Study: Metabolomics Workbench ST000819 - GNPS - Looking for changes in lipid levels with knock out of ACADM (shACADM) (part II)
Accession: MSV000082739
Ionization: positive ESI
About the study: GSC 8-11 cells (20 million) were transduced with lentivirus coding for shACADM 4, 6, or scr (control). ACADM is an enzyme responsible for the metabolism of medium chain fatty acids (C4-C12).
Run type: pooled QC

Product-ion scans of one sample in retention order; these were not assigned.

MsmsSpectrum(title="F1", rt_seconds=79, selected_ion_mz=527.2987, x=[527.2946,510.4151,510.2651,509.2937,415.1986,386.2773,385.2615,341.2701,227.1997,113.0974,95.0872], h=[100,4,10,8,5,21,9,5,3,69,3])

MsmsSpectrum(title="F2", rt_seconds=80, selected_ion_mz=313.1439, x=[313.1419,296.2299,277.2498,253.1950,239.0624,211.1435,205.0825,149.0226,115.0603,105.0681,91.0544], h=[58,6,5,5,5,5,28,100,4,4,60])

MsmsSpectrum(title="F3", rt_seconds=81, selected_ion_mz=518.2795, x=[518.2756,501.3423,501.2548,459.2441,431.1758,415.2137,401.3340,313.2796,313.2654,146.9821,119.0845,88.1135,88.0795], h=[100,7,3,18,4,10,3,4,4,5,3,56,4])

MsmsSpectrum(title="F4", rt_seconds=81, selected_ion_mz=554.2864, x=[554.2862,537.3246,496.3315,413.2656,365.3025], h=[100,3,5,81,9])

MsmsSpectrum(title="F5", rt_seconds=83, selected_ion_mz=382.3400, x=[382.3434,365.3166,365.2738,365.2545,365.1842,365.1596,364.3178,364.2653,347.3042,347.2893,347.2410,347.2203,319.3089,211.1878,149.0243,88.1119,59.0819,59.0632], h=[100,4,3,6,8,3,6,4,3,4,3,7,5,3,7,4,4,33])

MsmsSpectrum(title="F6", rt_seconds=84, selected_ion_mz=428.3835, x=[428.3859,411.2122,368.2021,327.2174,327.1826,308.1783,267.1623,88.1130,59.0629], h=[75,11,7,6,36,4,100,5,20])

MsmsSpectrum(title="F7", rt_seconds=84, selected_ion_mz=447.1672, x=[447.1680,391.1112,387.2412,387.2071,335.1781,335.0426,327.1841,285.1732,267.1627,259.0139], h=[100,6,7,2,3,3,27,2,47,5])

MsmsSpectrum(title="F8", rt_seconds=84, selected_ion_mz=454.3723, x=[454.3724,437.3489,437.2368,413.2668,313.2739,287.2516,283.1715,257.2464,199.2035,177.1127,133.0855,100.1135,89.0632], h=[100,61,5,6,78,3,32,4,4,8,10,4,6])

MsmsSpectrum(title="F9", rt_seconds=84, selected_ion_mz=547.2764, x=[547.2795,530.3799,530.2601,529.2573,425.1528,404.2410,403.2394,383.1390,336.2538,292.2331,291.2316,210.1231,185.0728,184.0728,165.0921,133.0878,119.0872,59.0629], h=[100,43,3,2,9,5,3,6,3,4,3,2,3,15,2,4,7,10])

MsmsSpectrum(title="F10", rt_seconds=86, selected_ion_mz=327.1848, x=[327.1821,310.1777,309.2794,285.1834,267.1637,250.9993,215.0224,174.9906,119.0836,98.9832,59.0623], h=[29,5,7,4,100,10,6,7,5,9,4])

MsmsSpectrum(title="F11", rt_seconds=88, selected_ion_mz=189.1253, x=[189.1261,172.0992,153.0682,145.1001,133.0990,133.0648,119.0880,105.0715,88.1115,77.0385], h=[90,8,5,8,4,100,6,26,5,5])

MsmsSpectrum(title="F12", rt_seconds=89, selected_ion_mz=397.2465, x=[397.2489,388.7769,380.2589,379.3334,337.1929,334.3103,304.6974,296.1827,271.1579,263.1282,226.1800,207.1006,177.1057,135.0829,133.0652,119.0872,107.0874,59.0634], h=[100,4,3,7,5,19,5,7,13,11,3,12,4,4,19,10,5,54])

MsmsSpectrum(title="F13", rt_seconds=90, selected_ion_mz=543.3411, x=[543.3424,526.3261,525.1223,487.1632,483.1117,456.3122,456.2890,426.3617,426.3499,414.1653,371.2376,327.2857,251.1538,219.1708,129.1426,129.1035,88.1134,59.0631], h=[100,1,2,3,3,2,8,4,2,2,2,6,1,2,2,2,2,14])

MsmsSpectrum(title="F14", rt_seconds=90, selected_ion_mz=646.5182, x=[644.4154,629.4792,547.2795,461.2836,460.2846,459.2775,416.2417,178.1160,177.1136,134.0879,133.0867,89.0616], h=[7,28,16,100,64,22,6,6,15,11,26,13])

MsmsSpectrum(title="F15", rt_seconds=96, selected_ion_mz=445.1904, x=[445.1888,428.2473,389.1264,335.1730,333.0581,297.1270,279.1134,271.2040,257.0343,241.0617,223.0509,215.1409,205.0372,163.0493,159.0753,147.1171,83.0502,59.0637], h=[100,1,18,1,5,1,4,3,2,1,7,2,1,1,1,1,1,2])

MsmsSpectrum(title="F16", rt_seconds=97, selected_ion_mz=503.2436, x=[503.2420,486.3482,486.3124,460.2466,444.2708,416.2097,297.0721,292.2374,251.1064,229.0883,119.0842,105.0703,89.1185,89.0577,88.1138,88.0768,59.0843,59.0640], h=[100,1,1,1,1,2,2,1,4,1,8,4,3,2,8,2,1,14])

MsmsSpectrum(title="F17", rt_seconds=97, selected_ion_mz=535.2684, x=[535.2675,533.5356,475.2852,435.1621,229.0042,59.0639], h=[100,1,1,1,1,14])

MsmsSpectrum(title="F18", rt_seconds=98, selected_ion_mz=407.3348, x=[407.3335,361.3566,347.2084,325.1762,324.1649,281.0436,264.1397,239.1463,223.0695,215.2564,177.1068,155.0197,155.0060,154.9986,131.0479,89.0596,59.0618], h=[100,4,9,18,13,3,8,29,1,5,2,1,1,3,3,12,1])

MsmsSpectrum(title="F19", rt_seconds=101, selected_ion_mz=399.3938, x=[382.3536,382.3321,382.2070,381.3130,354.3321,341.3138,339.2277,336.3253,319.2964,301.3003,299.1609,247.1322,243.1022,199.0732,133.0650,101.0962,88.1125,59.0662], h=[8,5,5,5,16,7,8,100,15,6,32,5,9,26,5,6,8,8])

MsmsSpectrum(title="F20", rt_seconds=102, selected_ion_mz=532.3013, x=[473.2645,391.2844,327.2898,146.9818], h=[100,42,30,21])

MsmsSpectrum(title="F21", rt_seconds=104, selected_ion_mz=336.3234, x=[336.3227,319.2894,301.2906,151.0963,133.0860,95.0865,89.0601,59.0628], h=[100,64,9,71,6,3,17,4])

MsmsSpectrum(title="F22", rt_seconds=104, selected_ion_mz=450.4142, x=[450.4127,433.2919,433.2098,433.1536,377.0970,229.1913,88.1135,59.0658], h=[100,9,5,58,3,3,65,4])

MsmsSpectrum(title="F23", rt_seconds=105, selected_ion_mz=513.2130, x=[513.2145,457.1507,250.9836], h=[48,100,9])

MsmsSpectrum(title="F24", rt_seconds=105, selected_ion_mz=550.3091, x=[533.2906,491.2281,477.2111,438.1929,437.1948,436.1638,435.1690,413.1961,399.2221,309.1329,297.1277,237.1633,229.0012,184.0724,133.0649,119.0851,59.0632], h=[76,9,4,4,5,6,17,7,5,13,5,17,5,100,5,19,26])

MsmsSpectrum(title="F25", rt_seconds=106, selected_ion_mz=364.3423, x=[364.3407,347.3000,347.2679,347.2150,347.1813,329.2660,291.1216,282.1776,252.0589,252.0410,196.1252,195.1313,195.1217,174.9211,156.1365,151.0936,89.0633,88.1101], h=[100,7,6,6,34,25,5,5,5,2,3,8,8,4,10,5,3,3])

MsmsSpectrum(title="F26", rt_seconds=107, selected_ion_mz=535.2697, x=[535.2748,518.2637,518.2103,491.2415,476.2801,435.1725,398.1700,249.1192,120.0950,120.0851,119.0858,59.0634], h=[100,72,5,4,7,3,4,5,3,4,19,11])

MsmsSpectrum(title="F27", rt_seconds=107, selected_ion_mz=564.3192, x=[564.3190,547.3698,547.3132,547.2698,491.2314,477.2117,435.1664,413.1967,331.1319,279.1189,263.1274,237.1668,235.1499,183.0394,133.0652,119.0859,88.1133,74.0990], h=[100,2,4,20,9,2,16,14,5,4,3,3,6,3,6,5,5,8])

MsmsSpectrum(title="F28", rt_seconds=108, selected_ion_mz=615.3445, x=[615.3436,598.4585,533.3387,416.2566,415.2521,372.2311,371.2267,221.1371,178.1129,177.1114,134.0885,133.0853,89.0602], h=[27,21,5,100,78,4,5,5,6,17,7,30,14])

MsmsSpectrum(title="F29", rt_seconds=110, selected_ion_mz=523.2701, x=[523.2725,505.3376,443.3034,235.1440,185.0760,184.0719,104.1067,59.0637], h=[100,3,1,1,1,4,1,19])

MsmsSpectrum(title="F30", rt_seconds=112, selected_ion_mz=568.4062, x=[568.4080,510.3540,492.3440,184.0728], h=[15,100,7,11])

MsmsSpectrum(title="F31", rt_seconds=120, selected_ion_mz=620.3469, x=[533.2772,132.1387,89.1165,88.1138], h=[5,100,11,40])

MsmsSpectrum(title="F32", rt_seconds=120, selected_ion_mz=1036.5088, x=[1036.5073,548.2996,531.2731,397.1996], h=[36,50,100,7])

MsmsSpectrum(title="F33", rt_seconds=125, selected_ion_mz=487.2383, x=[487.2350,281.0693,235.1083,217.0966,151.0507,149.0343], h=[100,18,23,11,3,1])

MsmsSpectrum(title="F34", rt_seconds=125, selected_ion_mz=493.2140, x=[476.2912,433.1516,377.0923,364.1772,335.1770,321.0285,279.1123,271.2050,223.0500,215.1422,193.0376], h=[5,100,38,4,26,26,15,13,15,6,4])

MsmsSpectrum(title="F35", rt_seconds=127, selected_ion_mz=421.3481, x=[421.3504,404.2949,404.2419,386.3428,379.2392,377.2711,361.2186,339.2536,312.2403,301.2108,294.2338,279.2223,239.1479,177.1137,133.0843,89.1202,89.0646,88.1142], h=[80,11,11,15,9,7,100,7,7,8,8,18,46,6,11,9,7,17])

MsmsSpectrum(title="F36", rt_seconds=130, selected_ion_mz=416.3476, x=[416.3468,399.2494,399.1870,356.2198,343.1282,296.1974,295.1933,59.0643], h=[100,4,2,13,3,47,15,53])

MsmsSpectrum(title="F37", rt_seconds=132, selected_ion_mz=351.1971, x=[334.3031,310.1690,152.0996,151.0965,134.0921,133.0852,90.0664,89.0612], h=[63,14,47,100,4,8,6,23])

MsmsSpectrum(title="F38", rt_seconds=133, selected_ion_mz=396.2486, x=[396.2500,355.2158,336.2196,313.2048,295.1949,209.1178], h=[21,18,4,5,100,4])

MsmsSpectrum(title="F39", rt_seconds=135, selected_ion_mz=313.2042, x=[295.1942,205.0858,149.0239,91.0565,59.0643], h=[100,18,38,34,4])

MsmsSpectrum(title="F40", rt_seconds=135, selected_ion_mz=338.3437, x=[338.3414,321.3117,321.2783,321.2197,321.1691,320.1505,303.3101,303.2084,296.1851,280.0948,279.2099,226.2202,213.1218,161.1120,111.1144,101.0619,85.1019,59.0636], h=[100,10,3,4,4,2,4,2,3,3,8,3,4,3,6,3,2,24])

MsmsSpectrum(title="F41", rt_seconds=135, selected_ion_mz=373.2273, x=[356.3250,356.2799,356.2485,356.1164,355.2991,355.2484,355.2126,338.3319,332.1863,295.1930,290.1196,285.2235,271.9355,264.2419,263.2335,246.2270,235.1528,59.0648], h=[7,6,8,27,11,9,21,27,6,100,8,8,9,6,14,5,11,16])

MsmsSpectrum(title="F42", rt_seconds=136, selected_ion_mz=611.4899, x=[594.3584,567.2115,551.4326,551.1650,524.3745,506.3592,470.3635,395.3162,355.2197,355.2082,355.0728,312.2612,295.1940,184.0712,104.1115], h=[7,7,93,9,100,7,5,24,7,6,4,4,71,13,5])

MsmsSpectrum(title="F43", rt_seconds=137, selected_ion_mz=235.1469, x=[220.1249,219.1157,218.1159,217.1881,205.1044,189.0674,179.1062,157.0181,123.0426,118.1243,107.0452,98.9789,57.0779,57.0712], h=[100,19,15,4,28,4,76,7,7,12,6,7,17,13])

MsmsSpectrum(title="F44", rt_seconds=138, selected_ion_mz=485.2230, x=[485.2184,429.1587,427.3968,417.1634,373.0913,335.1825,324.3311,297.1260,279.1250,271.2037,241.1977,223.0506,215.1498,132.1354], h=[100,35,3,2,6,4,5,3,6,2,2,13,2,3])

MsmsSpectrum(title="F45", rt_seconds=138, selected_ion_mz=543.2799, x=[543.2740,526.4314,499.1938,499.1713,487.2324,487.2044,330.2103,329.2096,328.2088,196.1391,179.1161,178.1141,177.1145,134.0926,133.0856,89.0603,88.1151,59.0652], h=[100,13,3,5,1,2,17,23,12,2,4,3,3,1,3,3,3,14])

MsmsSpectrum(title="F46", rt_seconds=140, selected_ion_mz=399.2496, x=[399.2475,382.3244,382.2955,381.3058,364.3521,364.3022,363.2928,354.3401,338.9669,310.3036,299.1629,269.1980,256.9677,199.0719,143.0071,101.0949,59.0641,57.0707], h=[100,2,2,9,2,2,6,29,12,3,19,2,3,13,3,3,6,3])

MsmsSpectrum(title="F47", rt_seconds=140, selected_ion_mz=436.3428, x=[436.3387,419.3838,419.3277,419.3045,419.2913,395.2947,391.2823,336.1903,279.1570,261.1452,180.9796,167.0360,149.0419,149.0218,113.1263], h=[100,2,8,4,2,3,37,2,6,7,2,9,2,30,3])

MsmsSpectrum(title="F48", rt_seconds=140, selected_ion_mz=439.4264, x=[439.4267,422.3715,422.3513,422.1994,398.3002,379.2513,379.2136,379.1771,352.3244,240.1544,240.1476,239.1517,214.9556,177.1081,133.0856,88.1131,88.0768,59.0647], h=[100,4,39,8,4,6,6,6,6,16,16,17,6,7,15,82,6,14])

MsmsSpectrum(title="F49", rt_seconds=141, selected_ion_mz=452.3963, x=[452.3914,435.3665,435.3085,417.3048,280.3041,239.1490,195.1279,133.0852,89.0615], h=[100,32,3,4,5,65,5,19,8])

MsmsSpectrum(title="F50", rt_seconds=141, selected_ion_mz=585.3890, x=[585.3858,568.4470,372.2292,371.2279,221.1792,220.1763,219.1735,178.1133,177.1114,134.0898,133.0858,89.0599], h=[57,31,100,80,8,19,14,5,17,6,29,12])

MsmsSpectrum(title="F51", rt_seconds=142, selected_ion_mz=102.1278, x=[102.1295,84.0840,74.1000,61.0694,60.0849,60.0481,58.0688], h=[100,4,7,3,20,59,9])

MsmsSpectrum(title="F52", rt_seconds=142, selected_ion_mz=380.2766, x=[380.2760,363.3093,334.2729,266.1732,266.1375,250.1779,238.1429,222.1458,221.1754,220.1324,195.1223,193.1435,192.1353,178.1229,164.1030,150.0881,94.0270,81.0199], h=[100,8,25,6,6,20,20,96,20,6,9,86,11,13,13,9,10,14])

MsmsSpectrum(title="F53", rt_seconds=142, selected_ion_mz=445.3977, x=[445.3997,88.1142,88.0765], h=[100,96,10])

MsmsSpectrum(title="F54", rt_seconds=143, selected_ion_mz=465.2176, x=[465.2201,405.2169,331.1455,313.1424,313.1281,299.1175,281.1063,253.1607,251.1474,237.1627,235.1465,225.0666,223.1470,220.1242,197.0715,131.0876,74.0992], h=[27,5,81,5,7,8,8,5,5,24,100,10,14,29,5,5,5])

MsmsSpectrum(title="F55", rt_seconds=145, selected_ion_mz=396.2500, x=[396.2505,379.3308,379.3022,361.3180,295.1927,282.1096,238.1242,209.1175,194.0916,96.9928], h=[100,3,2,6,14,7,14,44,7,5])

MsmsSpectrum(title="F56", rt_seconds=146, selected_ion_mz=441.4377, x=[441.4420,383.3110,381.2308,354.3380,321.2107,88.1144,88.0803], h=[51,5,29,11,100,38,5])

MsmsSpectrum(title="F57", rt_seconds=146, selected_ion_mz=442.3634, x=[442.3667,425.2406,424.3362,407.2495,393.2271,384.3110,382.3214,382.2368,379.3495,327.2830,322.2316,322.2082,321.2143,88.1130,59.0635], h=[100,4,3,5,2,4,2,6,2,3,2,12,9,11,37])

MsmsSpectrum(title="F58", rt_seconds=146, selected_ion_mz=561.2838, x=[561.2839,501.2578,501.2300,479.1806,420.3186,419.3166,59.0645], h=[100,1,1,1,16,3,6])

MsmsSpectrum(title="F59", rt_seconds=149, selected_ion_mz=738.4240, x=[738.4130,637.3018,581.2405,525.1777,102.1289,102.0925], h=[100,31,12,2,21,4])

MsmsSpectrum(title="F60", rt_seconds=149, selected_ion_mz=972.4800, x=[972.4778,654.3303,638.3107,637.3029,581.2422], h=[31,41,5,100,15])

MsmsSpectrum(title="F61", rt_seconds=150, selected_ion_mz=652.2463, x=[637.3129,635.2872,579.2266,523.1556,467.3707,184.0724], h=[4,100,24,7,8,14])

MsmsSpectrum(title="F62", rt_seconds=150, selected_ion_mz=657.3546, x=[640.3133,638.3054,637.3058,584.2507,583.2473,582.2421,581.2394,528.1840], h=[100,13,13,27,9,5,5,5])

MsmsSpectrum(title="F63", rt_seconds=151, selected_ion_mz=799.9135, x=[799.9131,791.4053,740.2414,739.2375,659.2819,656.7926,656.2902,656.2703,654.3173,638.3074,637.3016,581.2405,391.2984], h=[100,46,23,4,10,6,6,29,6,6,76,24,15])

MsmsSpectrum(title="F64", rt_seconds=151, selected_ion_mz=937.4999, x=[937.4943,659.2888,655.3410,654.3276,638.3077,637.3061,584.3907,583.3845,582.2543,581.2415,220.1773,219.1740], h=[7,4,17,25,50,100,26,57,7,15,6,27])

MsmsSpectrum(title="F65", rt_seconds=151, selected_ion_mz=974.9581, x=[974.9575,966.4421,659.2867,654.3308,640.3112,639.3128,638.3048,637.3041,581.2396], h=[84,6,64,22,4,7,14,100,12])

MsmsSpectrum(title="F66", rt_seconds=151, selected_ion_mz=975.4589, x=[975.4579,966.9406,660.2911,659.2865,655.3372,654.3311,638.3069,637.3052,582.2445,581.2441], h=[100,7,36,69,8,19,50,94,6,13])

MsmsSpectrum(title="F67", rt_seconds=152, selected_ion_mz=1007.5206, x=[1007.5162,990.6387,990.5996,947.5209,724.4092,654.3386,638.3046,637.3015,581.2428,354.3353,336.3273], h=[28,11,4,12,68,21,5,100,8,13,6])

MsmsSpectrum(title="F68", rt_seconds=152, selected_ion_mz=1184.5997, x=[1184.5978,637.3058,548.3019,531.2734,397.2015], h=[40,5,14,100,5])

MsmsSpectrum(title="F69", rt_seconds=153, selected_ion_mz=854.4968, x=[854.4911,654.3281,637.3021,581.2388], h=[7,56,100,12])

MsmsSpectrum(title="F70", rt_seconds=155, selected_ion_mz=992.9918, x=[992.9926,695.3528,654.3283,637.3010,581.2407,355.3394,354.3364], h=[14,98,23,100,10,6,4])

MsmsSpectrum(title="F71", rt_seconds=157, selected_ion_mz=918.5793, x=[918.5737,637.3030,581.2402], h=[87,100,22])

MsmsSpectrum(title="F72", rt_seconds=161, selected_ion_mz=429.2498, x=[429.2484,369.2321,309.2101,295.1929], h=[100,18,23,69])

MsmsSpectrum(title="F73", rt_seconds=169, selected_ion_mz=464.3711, x=[464.3736,447.3316,447.1178,446.3576,429.3714,429.1062,406.3051,198.1120,180.1043,172.1154,171.1402,88.1126,74.0983], h=[100,3,11,8,6,4,4,9,6,3,4,6,61])

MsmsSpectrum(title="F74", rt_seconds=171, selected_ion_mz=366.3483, x=[366.3499,324.1866,279.0938,223.1093,201.0448,88.1139,59.0634], h=[65,6,48,5,9,12,100])
